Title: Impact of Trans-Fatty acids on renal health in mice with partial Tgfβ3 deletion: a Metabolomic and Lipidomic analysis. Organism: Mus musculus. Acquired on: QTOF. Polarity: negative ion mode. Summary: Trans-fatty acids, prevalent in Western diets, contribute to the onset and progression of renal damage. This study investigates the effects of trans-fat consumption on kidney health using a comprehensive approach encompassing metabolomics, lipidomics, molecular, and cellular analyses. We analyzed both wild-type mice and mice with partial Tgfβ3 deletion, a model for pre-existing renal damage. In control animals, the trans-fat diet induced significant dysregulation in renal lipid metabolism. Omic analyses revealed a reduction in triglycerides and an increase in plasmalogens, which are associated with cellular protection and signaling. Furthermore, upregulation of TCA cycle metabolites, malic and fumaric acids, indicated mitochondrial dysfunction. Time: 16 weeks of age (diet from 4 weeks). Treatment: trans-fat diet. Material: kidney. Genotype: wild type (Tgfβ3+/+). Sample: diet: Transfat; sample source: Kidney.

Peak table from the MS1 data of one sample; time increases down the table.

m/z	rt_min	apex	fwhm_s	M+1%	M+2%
188.949	0.22	9.4e2	21	-	-
239.907	0.30	1.3e3	12	-	-
151.889	0.42	1.0e3	15	-	-
285.039	0.50	1.0e3	19	-	-
248.966	0.53	8.7e2	20	-	-
90.905	0.60	2.3e3	4	-	-
221.975	0.60	1.8e3	6	-	-
94.917	0.60	1.7e3	5	-	-
281.968	0.60	1.7e3	10	-	-
138.907	0.60	1.1e3	5	-	-
130.888	0.62	3.7e3	4	-	-
88.970	0.62	3.6e3	5	-	-
132.960	0.62	3.1e3	5	-	-
295.994	0.62	2.7e3	5	-	-
303.911	0.62	2.6e3	4	-	-
144.944	0.62	2.6e3	5	-	-
306.908	0.62	2.4e3	3	-	-
117.000	0.62	2.4e3	5	-	-
204.981	0.62	2.4e3	4	-	-
413.003	0.62	2.3e3	6	-	-
116.986	0.62	2.3e3	4	-	-
275.905	0.62	2.2e3	4	-	-
152.896	0.62	2.0e3	6	-	-
70.999	0.62	1.6e3	5	-	-
57.951	0.62	1.5e3	4	-	-
118.943	0.62	1.5e3	7	-	-
150.915	0.62	1.4e3	5	-	-
306.859	0.62	1.4e3	4	-	-
450.841	0.62	1.3e3	4	-	-
99.945	0.62	1.2e3	4	-	-
518.037	0.62	1.1e3	6	-	-
311.964	0.62	1.1e3	7	-	-
523.774	0.62	1.1e3	6	-	-
424.784	0.62	1.0e3	3	-	-
431.003	0.62	9.5e2	6	-	-
132.941	0.62	9.2e2	6	-	-
370.004	0.63	3.6e3	6	28	-
115.990	0.63	2.8e3	4	-	-
680.060	0.63	2.2e3	5	60	36
340.984	0.63	2.1e3	5	-	-
310.965	0.63	2.0e3	22	-	-
188.933	0.63	1.8e3	5	-	-
444.020	0.63	1.4e3	5	-	-
86.953	0.63	1.1e3	6	-	-
395.982	0.63	9.1e2	12	-	-
226.966	0.65	3.4e3	5	-	-
221.947	0.65	3.4e3	6	-	-
104.929	0.65	2.9e3	5	-	-
146.923	0.65	2.7e3	7	-	-
294.954	0.65	1.9e3	4	-	-
487.020	0.65	1.4e3	4	-	-
117.935	0.65	1.2e3	15	-	-
148.918	0.65	1.1e3	4	-	-
173.104	0.67	3.5e3	4	-	-
279.091	0.68	1.8e3	13	-	-
394.054	0.70	3.6e3	5	-	-
341.110	0.70	3.4e3	7	-	-
321.130	0.70	2.5e3	4	-	-
71.013	0.72	3.5e3	6	-	-
389.051	0.72	3.5e3	3	-	-
327.028	0.72	2.9e3	5	-	-
204.003	0.72	2.8e3	6	-	-
379.084	0.72	2.8e3	7	-	-
117.018	0.72	1.5e3	10	-	-
101.023	0.73	3.4e3	7	-	-
356.006	0.73	3.3e3	7	-	-
418.026	0.73	3.2e3	5	-	-
110.898	0.73	3.2e3	6	-	-
94.979	0.73	3.1e3	6	-	-
253.050	0.73	3.1e3	8	-	-
466.123	0.73	3.0e3	4	-	-
129.018	0.73	2.5e3	7	-	-
79.956	0.73	2.5e3	5	-	-
85.029	0.73	2.5e3	5	-	-
377.018	0.73	2.4e3	5	-	-
484.041	0.73	2.2e3	4	-	-
140.033	0.73	1.9e3	6	-	-
95.013	0.73	1.9e3	5	-	-
103.002	0.73	1.9e3	4	-	-
317.898	0.73	1.7e3	5	-	-
300.038	0.73	1.7e3	6	-	-
207.835	0.73	1.6e3	6	-	-
189.987	0.73	1.5e3	6	-	-
317.109	0.73	1.4e3	7	-	-
403.149	0.75	3.7e3	9	-	-
148.006	0.75	3.2e3	7	-	-
544.080	0.75	3.2e3	5	-	-
294.037	0.75	3.0e3	6	-	-
439.068	0.75	2.8e3	5	-	-
560.150	0.75	2.8e3	5	-	-
277.072	0.75	2.6e3	6	-	-
631.139	0.75	2.5e3	4	-	-
455.042	0.75	2.5e3	6	-	-
411.106	0.75	2.5e3	5	-	-
523.041	0.75	2.2e3	6	-	-
375.131	0.75	1.9e3	4	-	-
324.094	0.75	1.7e3	10	-	-
602.039	0.75	1.7e3	4	-	-
457.039	0.75	1.5e3	4	-	-
577.137	0.75	1.3e3	5	-	-
395.002	0.75	1.2e3	4	-	-
291.004	0.75	1.1e3	4	-	-
471.151	0.77	3.6e3	7	-	-
638.212	0.77	3.4e3	5	38	-
319.138	0.77	2.5e3	5	-	-
404.191	0.77	2.2e3	4	-	-
763.228	0.77	1.9e3	4	-	-
260.124	0.77	1.9e3	9	-	-
429.088	0.77	1.8e3	5	-	-
359.124	0.77	1.7e3	6	-	-
247.061	0.77	1.5e3	5	-	-
185.993	0.77	1.5e3	5	-	-
253.073	0.77	1.3e3	4	-	-
154.008	0.77	1.1e3	7	-	-
436.007	0.78	3.8e3	6	-	-
347.991	0.78	3.6e3	6	-	-
242.980	0.78	3.3e3	6	-	-
177.844	0.78	3.3e3	6	-	-
389.132	0.78	3.2e3	9	-	-
385.137	0.78	2.8e3	6	-	-
146.982	0.78	2.7e3	9	-	-
410.099	0.78	2.5e3	5	-	-
524.176	0.78	2.3e3	7	-	-
275.845	0.78	2.2e3	4	-	-
149.898	0.78	1.9e3	5	-	-
594.147	0.78	1.9e3	7	-	-
655.154	0.78	1.8e3	5	-	-
349.149	0.78	1.7e3	5	-	-
168.871	0.78	1.7e3	4	-	-
345.155	0.78	1.6e3	4	-	-
114.024	0.78	1.6e3	8	-	-
237.079	0.78	1.5e3	6	-	-
261.134	0.78	1.2e3	5	-	-
623.107	0.78	1.2e3	4	-	-
372.106	0.78	1.2e3	7	-	-
625.105	0.78	1.1e3	4	-	-
613.201	0.78	1.1e3	6	-	-
516.057	0.78	1.1e3	5	-	-
275.907	0.80	3.8e3	5	-	-
345.863	0.80	3.5e3	4	-	-
159.842	0.80	3.4e3	5	-	-
290.873	0.80	3.4e3	7	-	-
344.111	0.80	3.3e3	6	-	-
267.944	0.80	2.9e3	9	-	-
347.860	0.80	2.7e3	4	-	-
376.066	0.80	2.7e3	11	-	-
170.870	0.80	2.5e3	3	-	-
417.213	0.80	2.2e3	6	-	-
200.862	0.80	2.1e3	6	-	-
158.082	0.80	1.9e3	4	-	-
397.903	0.80	1.9e3	6	-	-
570.172	0.80	1.8e3	5	-	-
202.859	0.80	1.6e3	7	-	-
399.900	0.80	1.6e3	5	-	-
217.884	0.80	1.6e3	5	-	-
166.865	0.80	1.5e3	6	-	-
156.893	0.80	1.4e3	6	-	-
332.991	0.80	1.4e3	7	-	-
258.953	0.80	1.3e3	5	-	-
634.119	0.80	1.1e3	5	-	-
289.906	0.82	2.9e3	7	-	-
235.857	0.82	2.9e3	4	-	-
172.098	0.82	2.5e3	4	-	-
171.102	0.82	2.5e3	7	-	-
274.917	0.82	2.4e3	6	-	-
125.097	0.82	2.3e3	5	-	-
362.935	0.82	2.2e3	6	-	-
291.902	0.82	2.1e3	9	-	-
297.036	0.82	1.7e3	6	-	-
497.023	0.82	1.6e3	6	-	-
481.047	0.82	1.5e3	5	-	-
142.875	0.82	1.5e3	7	-	-
545.261	0.82	1.4e3	4	-	-
456.141	0.82	1.3e3	4	-	-
361.929	0.82	1.3e3	4	-	-
385.050	0.82	1.1e3	5	-	-
585.040	0.82	1.0e3	4	-	-
511.972	0.82	9.9e2	5	-	-
888.937	0.82	9.3e2	43	-	-
231.966	0.82	8.9e2	4	-	-
178.920	0.83	3.8e3	7	-	-
201.113	0.83	2.7e3	5	-	-
122.876	0.83	2.1e3	6	-	-
354.064	0.83	1.7e3	16	-	-
118.899	0.83	1.6e3	7	-	-
617.318	0.83	1.5e3	5	-	-
481.208	0.83	1.4e3	4	-	-
444.030	0.83	1.4e3	12	-	-
228.987	0.83	1.4e3	13	-	-
1008.011	0.83	1.2e3	6	-	-
415.229	0.83	1.2e3	10	-	-
207.068	0.83	1.2e3	9	-	-
269.131	0.83	1.1e3	13	-	-
559.204	0.85	3.5e3	10	22	-
1010.025	0.85	2.2e3	6	-	-
341.022	0.85	1.9e3	10	-	-
225.019	0.85	1.8e3	6	-	-
180.918	0.85	1.7e3	80	-	-
128.933	0.85	1.6e3	5	-	-
126.936	0.85	1.6e3	9	-	-
68.996	0.85	1.5e3	7	-	-
105.017	0.85	1.4e3	25	-	-
215.129	0.85	1.4e3	4	-	-
236.097	0.85	1.3e3	4	-	-
144.991	0.85	1.3e3	5	-	-
225.054	0.85	1.2e3	11	-	-
386.061	0.85	1.2e3	9	-	-
279.125	0.85	9.6e2	6	-	-
169.087	0.85	9.6e2	8	-	-
134.865	0.87	3.2e3	20	-	-
381.999	0.87	3.1e3	15	29	-
201.039	0.87	2.8e3	6	-	-
514.284	0.87	2.1e3	9	-	-
353.049	0.87	1.5e3	9	-	-
331.097	0.87	1.3e3	5	-	-
456.020	0.87	1.3e3	10	-	-
165.979	0.87	1.3e3	9	-	-
137.025	0.87	1.3e3	9	-	-
178.993	0.87	1.1e3	5	-	-
307.983	0.87	1.1e3	12	-	-
643.165	0.87	9.8e2	6	-	-
210.910	0.87	9.3e2	47	-	-
141.093	0.87	8.7e2	5	-	-
215.052	0.88	3.7e3	10	-	-
197.061	0.88	3.1e3	11	-	-
132.868	0.88	3.0e3	16	-	-
401.019	0.88	2.6e3	16	-	-
157.012	0.88	2.5e3	15	-	-
144.960	0.88	2.0e3	13	-	-
372.963	0.88	1.6e3	10	-	-
329.234	0.88	1.6e3	5	-	-
267.968	0.88	1.5e3	14	-	-
374.165	0.88	1.3e3	6	-	-
211.134	0.88	1.2e3	8	-	-
136.863	0.88	1.2e3	20	-	-
311.085	0.88	1.1e3	4	-	-
268.981	0.88	1.1e3	7	-	-
371.959	0.88	9.8e2	18	-	-
319.097	0.88	9.0e2	16	-	-
263.096	0.88	9.0e2	7	-	-
327.135	0.90	3.0e3	5	-	-
128.959	0.90	3.0e3	10	-	-
136.910	0.90	2.2e3	88	-	-
217.899	0.90	1.9e3	6	-	-
151.039	0.90	1.6e3	7	-	-
227.072	0.90	1.4e3	9	-	-
402.025	0.90	1.4e3	14	-	-
338.109	0.90	1.4e3	16	-	-
370.088	0.90	1.3e3	14	-	-
180.900	0.90	1.3e3	10	-	-
255.066	0.90	1.2e3	10	-	-
254.986	0.90	9.9e2	12	-	-
239.116	0.90	8.7e2	4	-	-
288.971	0.92	2.7e3	6	-	-
209.085	0.92	2.2e3	7	-	-
260.976	0.92	1.8e3	5	-	-
218.983	0.92	1.8e3	9	-	-
303.944	0.92	1.6e3	6	-	-
183.938	0.92	1.4e3	6	-	-
391.890	0.92	1.3e3	4	-	-
391.961	0.92	1.2e3	7	-	-
236.971	0.92	1.2e3	7	-	-
176.980	0.92	1.2e3	17	-	-
218.907	0.92	1.2e3	4	-	-
356.993	0.92	1.1e3	12	-	-
219.897	0.92	1.1e3	6	-	-
290.967	0.92	1.0e3	5	-	-
337.003	0.92	9.3e2	11	-	-
234.976	0.92	8.8e2	8	-	-
325.054	0.92	8.8e2	12	-	-
465.979	0.93	3.0e3	6	36	52
342.005	0.93	1.9e3	12	-	-
184.950	0.93	1.6e3	25	-	-
227.928	0.93	1.6e3	6	-	-
280.062	0.93	1.3e3	5	-	-
188.949	0.93	1.1e3	27	-	-
154.993	0.93	1.0e3	22	-	-
331.978	0.93	9.8e2	8	-	-
540.000	0.93	9.3e2	5	-	-
460.002	0.95	1.5e3	41	-	-
317.940	0.95	1.2e3	5	-	-
293.987	0.97	2.1e3	22	-	-
229.012	0.97	1.1e3	12	-	-
150.981	0.97	1.0e3	14	-	-
204.990	0.97	9.0e2	10	-	-
376.951	0.97	8.8e2	29	-	-
152.979	0.98	2.1e3	22	-	-
255.107	0.98	1.6e3	6	-	-
235.925	0.98	1.5e3	26	-	-
330.953	0.98	1.3e3	73	-	-
242.944	0.98	9.5e2	20	-	-
322.045	1.00	1.6e3	36	-	-
223.101	1.00	1.2e3	4	-	-
123.005	1.00	1.1e3	20	-	-
327.034	1.00	1.1e3	15	-	-
114.949	1.00	9.1e2	30	-	-
294.994	1.02	3.7e3	507	-	-
459.004	1.02	2.1e3	24	-	-
108.989	1.02	2.0e3	19	-	-
211.018	1.02	1.9e3	30	-	-
1047.937	1.02	1.3e3	79	-	-
244.972	1.02	1.3e3	15	-	-
256.935	1.02	1.1e3	17	-	-
292.983	1.02	8.8e2	34	-	-
558.119	1.03	3.7e3	6	42	-
385.981	1.03	3.0e3	16	28	-
226.998	1.03	2.7e3	23	-	-
154.975	1.03	2.4e3	209	-	-
236.106	1.03	2.3e3	5	-	-
221.155	1.03	2.2e3	5	-	-
459.203	1.03	1.9e3	6	-	-
294.181	1.03	1.7e3	9	-	-
403.049	1.03	1.6e3	59	-	-
287.223	1.03	1.3e3	8	-	-
295.994	1.03	1.3e3	34	-	-
220.147	1.03	1.2e3	5	-	-
503.166	1.03	8.8e2	5	-	-
195.139	1.05	1.6e3	5	-	-
303.031	1.05	1.5e3	14	-	-
229.011	1.05	1.1e3	182	-	-
256.953	1.05	9.0e2	11	-	-
344.154	1.07	2.5e3	5	-	-
339.988	1.07	1.9e3	18	-	-
239.128	1.07	9.9e2	4	-	-
239.907	1.07	8.8e2	19	-	-
365.164	1.10	2.1e3	6	-	-
393.114	1.10	1.1e3	14	-	-
1049.935	1.10	9.7e2	54	-	-
329.956	1.12	9.6e2	54	-	-
368.089	1.13	1.2e3	19	-	-
164.896	1.13	9.0e2	17	-	-
253.919	1.13	9.0e2	7	-	-
300.049	1.15	3.2e3	41	-	-
243.028	1.17	2.5e3	50	-	-
206.988	1.17	2.2e3	11	-	-
371.207	1.17	2.0e3	5	-	-
411.105	1.17	1.3e3	15	-	-
311.223	1.17	1.2e3	17	-	-
249.153	1.17	1.0e3	9	-	-
213.017	1.17	1.0e3	27	-	-
354.071	1.18	9.5e2	18	-	-
387.287	1.20	2.6e3	5	-	-
135.902	1.22	2.5e3	86	-	-
357.092	1.23	1.0e3	27	-	-
213.056	1.25	2.6e3	5	-	-
295.137	1.27	1.2e3	8	-	-
172.960	1.28	8.8e2	45	-	-
151.897	1.30	2.9e3	109	-	-
594.963	1.30	1.6e3	18	-	-
236.951	1.30	9.4e2	35	-	-
233.154	1.32	9.8e2	4	-	-
146.963	1.35	1.1e3	19	-	-
166.920	1.37	1.8e3	47	-	-
385.224	1.37	1.4e3	5	-	-
165.912	1.37	1.3e3	46	-	-
307.159	1.40	1.6e3	5	-	-
269.213	1.42	1.2e3	15	-	-
350.126	1.43	3.1e3	6	19	-
98.956	1.43	3.0e3	476	-	-
1186.150	1.43	2.4e3	7	44	-
346.056	1.43	2.2e3	82	-	-
61.989	1.45	1.4e3	63	-	-
95.953	1.45	1.1e3	8	-	-
256.192	1.45	9.6e2	5	-	-
186.936	1.50	1.1e3	77	-	-
303.233	1.50	1.1e3	5	-	-
644.960	1.52	1.9e3	20	-	-
365.141	1.52	1.1e3	6	-	-
279.234	1.52	9.5e2	9	-	-
253.181	1.55	1.6e3	6	-	-
163.897	1.55	1.1e3	46	-	-
271.228	1.57	1.1e3	8	-	-
323.169	1.58	2.6e3	17	-	-
917.519	1.58	1.3e3	6	-	-
241.068	1.58	1.0e3	17	-	-
181.064	1.60	1.5e3	12	-	-
377.162	1.62	1.9e3	7	-	-
415.318	1.62	1.6e3	5	-	-
394.153	1.62	1.5e3	6	-	-
323.029	1.62	1.3e3	43	-	-
1230.177	1.62	1.0e3	7	-	-
485.140	1.63	2.2e3	18	48	-
492.354	1.63	1.6e3	6	-	-
321.175	1.63	9.4e2	6	-	-
295.228	1.65	3.4e3	6	15	-
266.159	1.65	2.9e3	8	-	-
255.233	1.67	1.9e3	7	-	-
221.154	1.67	1.8e3	5	-	-
250.145	1.68	9.3e2	7	-	-
184.003	1.70	1.2e3	23	36	-
120.938	1.70	9.2e2	35	-	-
277.184	1.72	1.6e3	7	-	-
421.188	1.72	1.3e3	6	-	-
465.215	1.73	9.3e2	5	-	-
259.022	1.77	2.6e3	97	-	-
248.081	1.78	2.9e3	55	45	-
319.228	1.78	1.7e3	12	-	-
197.028	1.80	3.8e3	13	-	-
379.157	1.80	3.4e3	6	19	-
573.331	1.80	2.4e3	7	31	-
